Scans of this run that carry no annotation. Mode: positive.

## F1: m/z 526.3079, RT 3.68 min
strong (>30%): 89.059 133.085 144.077 155.100 166.089 169.085 188.100 199.122 204.773 210.115 235.786 236.129 265.157 287.168 298.859 337.102 520.967 524.365
medium (5-30%): 95.084 251.087 429.492 520.325

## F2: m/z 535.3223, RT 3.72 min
strong (>30%): 102.068 133.085 155.099 177.109
medium (5-30%): 87.026 87.045 89.057 90.025 124.079 144.074 164.105 168.108 175.096 177.085 188.101 199.122 221.137 239.159 254.148 267.146 483.352 487.557

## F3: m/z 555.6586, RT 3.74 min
strong (>30%): 89.059 133.090 144.077 166.091 210.114 232.131
medium (5-30%): 134.087 165.089 177.110 221.116 221.139 243.150 254.146 265.146 293.178 337.100 347.674 407.046 532.099 550.319 550.651 553.990

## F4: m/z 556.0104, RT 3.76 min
strong (>30%): 89.059 133.084 155.100 177.109
medium (5-30%): 144.080 166.087 168.107 199.131 210.116 218.117 221.133 222.141 229.810 232.135 285.026 337.102 386.705 397.237 449.052 484.870 541.676 554.255

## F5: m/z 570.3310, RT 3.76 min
strong (>30%): 89.060 133.083 166.090 188.105 210.114 564.663
medium (5-30%): 102.067 144.079 145.079 177.105 221.121 254.144 276.154 287.168 448.511 457.835 470.280 487.546 525.286 544.003 564.995 570.338

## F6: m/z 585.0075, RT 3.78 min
strong (>30%): 89.060 133.086 144.068 166.090 177.112 210.113 343.163 344.169
medium (5-30%): 117.089 188.096 211.121 221.138 276.153 322.197 353.195 426.329 558.020 570.378 576.033 578.021 579.351 579.667

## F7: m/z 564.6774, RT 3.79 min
strong (>30%): 89.062 102.068 133.084 155.097 177.112
medium (5-30%): 124.081 135.101 167.094 199.128 206.775 221.136 231.051 243.165 265.168 276.164 327.087 337.097 362.709 365.129 415.266 503.315 505.924

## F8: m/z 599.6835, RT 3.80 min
strong (>30%): 89.060 133.085 144.074 188.100 210.117 594.009 594.335
medium (5-30%): 117.091 155.100 177.113 208.144 221.136 294.832 309.171 331.173 339.193 342.097 413.216 519.307 577.173 594.691 598.038

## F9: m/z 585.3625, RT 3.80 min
strong (>30%): 89.060 133.085 221.136 343.163
medium (5-30%): 124.080 144.073 155.098 159.997 164.065 166.094 177.111 188.102 235.809 265.172 277.131 278.915 300.192 309.181 373.096 427.192 491.929 578.427

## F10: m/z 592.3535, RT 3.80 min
strong (>30%): 133.085 177.111 343.166
medium (5-30%): 87.041 89.058 120.081 166.088 175.084 188.106 210.114 221.140 243.151 298.167 309.177 344.165 355.179 465.220 467.222 527.673 587.508 589.299 590.289

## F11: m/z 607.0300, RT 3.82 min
strong (>30%): 89.059 177.110 210.119
medium (5-30%): 80.054 133.086 146.095 166.087 175.096 177.011 188.097 199.125 221.131 223.121 251.075 257.815 277.807 298.167 300.094 337.099 337.212 481.238 604.260

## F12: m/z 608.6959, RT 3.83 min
strong (>30%): 89.059 133.085 177.110
medium (5-30%): 80.055 87.047 102.067 107.063 124.079 146.092 155.098 164.105 166.097 199.125 221.138 233.783 243.143 252.161 285.844 286.170 295.167 309.194 336.860

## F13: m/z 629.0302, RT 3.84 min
strong (>30%): 89.058 133.084 199.126
medium (5-30%): 80.054 107.071 124.076 131.070 144.078 166.089 168.104 177.112 210.116 221.137 232.127 243.121 301.845 322.185 431.281 614.756 623.369 623.685 629.029

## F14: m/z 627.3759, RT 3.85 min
strong (>30%): 89.059 133.084 177.111 624.034
medium (5-30%): 80.054 124.078 129.069 144.077 155.099 188.104 221.135 232.118 241.795 243.151 287.141 309.168 331.963 337.262 353.224 542.002 622.041 625.027

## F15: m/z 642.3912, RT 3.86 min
strong (>30%): 89.058 133.084 177.110
medium (5-30%): 80.055 131.068 144.076 199.118 221.144 232.996 243.157 253.162 254.137 265.120 295.691 305.869 353.205 617.147 623.860 636.717 637.068 638.370 639.545

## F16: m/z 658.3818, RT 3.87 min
strong (>30%): 89.059 133.084 653.056 658.391
medium (5-30%): 117.093 122.071 144.069 166.086 177.111 188.100 210.114 221.138 232.133 254.150 283.178 298.166 309.192 353.864 369.173 651.037 651.722 656.704

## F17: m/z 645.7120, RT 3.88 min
strong (>30%): 89.059 133.084 177.111 221.138 337.101 644.005
medium (5-30%): 131.068 146.094 149.060 155.091 199.122 201.159 232.126 257.818 309.197 437.248 552.144 601.326 642.358 643.357 643.640 643.707

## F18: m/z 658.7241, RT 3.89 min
strong (>30%): 89.058 133.085 177.108 221.144
medium (5-30%): 124.078 134.090 168.112 186.119 187.097 188.104 199.124 210.115 235.797 271.170 276.151 287.177 331.194 353.189 437.236 457.708 652.055 658.723

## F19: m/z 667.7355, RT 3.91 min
strong (>30%): 89.059 90.064 133.084 177.111 221.139
medium (5-30%): 124.083 146.094 155.099 190.120 199.131 200.129 210.137 212.134 238.783 243.149 265.162 301.848 309.192 329.862 368.958 397.240 622.028

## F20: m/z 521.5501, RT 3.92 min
strong (>30%): 80.055 89.059 124.080 133.085 166.089 177.111 210.122
medium (5-30%): 87.042 102.063 144.077 146.094 149.058 188.105 225.051 237.091 240.147 254.127 265.158 287.144 287.183 393.212 483.253

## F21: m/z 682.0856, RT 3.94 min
strong (>30%): 337.103 365.137 366.139
medium (5-30%): 80.057 89.061 113.068 124.081 133.085 166.089 177.113 188.101 190.132 221.133 338.110 344.958 367.139 375.199 417.242 500.188 680.050
weak (<5%): 102.069 366.092

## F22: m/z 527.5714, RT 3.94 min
strong (>30%): 89.059 124.081 133.085 177.111
medium (5-30%): 102.068 107.066 117.087 131.069 144.075 146.094 155.102 164.100 166.090 168.106 188.104 199.126 210.120 221.141 232.129 243.154 265.166 301.847

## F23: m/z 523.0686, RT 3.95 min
strong (>30%): 89.059 102.068 124.080 133.083 177.111
medium (5-30%): 80.056 87.042 144.079 146.094 155.096 162.125 166.088 168.105 199.123 221.139 243.155 276.132 283.175 301.847 317.706 337.096 467.109

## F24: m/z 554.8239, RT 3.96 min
strong (>30%): 89.060 133.086 177.113 210.116 221.131
medium (5-30%): 124.080 144.079 146.092 155.097 165.105 166.093 182.058 188.104 235.800 254.145 273.163 276.152 337.106 437.230 481.263 549.324 551.309

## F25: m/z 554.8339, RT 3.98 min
strong (>30%): 80.055 89.059 102.067 124.081 133.086 146.095 177.112 199.127
medium (5-30%): 87.046 134.095 144.078 155.099 166.090 168.111 178.113 190.126 210.116 219.120 221.137 232.131 243.153 287.170

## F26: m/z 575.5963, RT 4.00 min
strong (>30%): 89.061 133.086 166.091 175.092 177.111 188.102
medium (5-30%): 80.054 102.069 124.081 144.079 146.091 155.097 168.108 199.123 210.118 219.127 221.137 232.133 243.151 254.143 276.159 280.154

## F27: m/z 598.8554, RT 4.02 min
strong (>30%): 89.060 133.087 177.113 188.104 232.133
medium (5-30%): 102.069 117.093 124.082 144.078 146.095 155.099 166.090 168.107 199.127 210.115 221.137 254.143 258.158 265.176 276.162 287.183 323.851

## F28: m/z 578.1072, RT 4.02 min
strong (>30%): 80.056 89.060 102.068 124.081 133.085 146.091 155.097 177.112 221.137
medium (5-30%): 87.046 90.061 111.075 117.084 131.073 134.092 144.078 168.102 175.098 199.126 243.152 283.176 337.105

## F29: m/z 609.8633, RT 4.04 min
strong (>30%): 89.061 133.086 177.112
medium (5-30%): 80.055 87.047 102.070 124.084 134.089 144.078 146.091 155.100 166.091 188.099 199.126 210.118 221.138 232.132 254.144 276.156 353.219 604.366 609.862

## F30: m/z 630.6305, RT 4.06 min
strong (>30%): 89.061 124.080 133.087 177.114
medium (5-30%): 80.054 87.048 134.090 144.076 146.095 166.090 168.104 188.105 199.126 210.116 221.138 232.129 254.147 276.148 287.141 481.257 626.365 627.364

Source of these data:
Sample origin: Homo sapiens
Instrument: impact
Time: day 2
Material: feces
Clinical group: healthy
Extract: ethanol-water (9:1)
Method: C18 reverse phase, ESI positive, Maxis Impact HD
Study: Malawi Legume Study
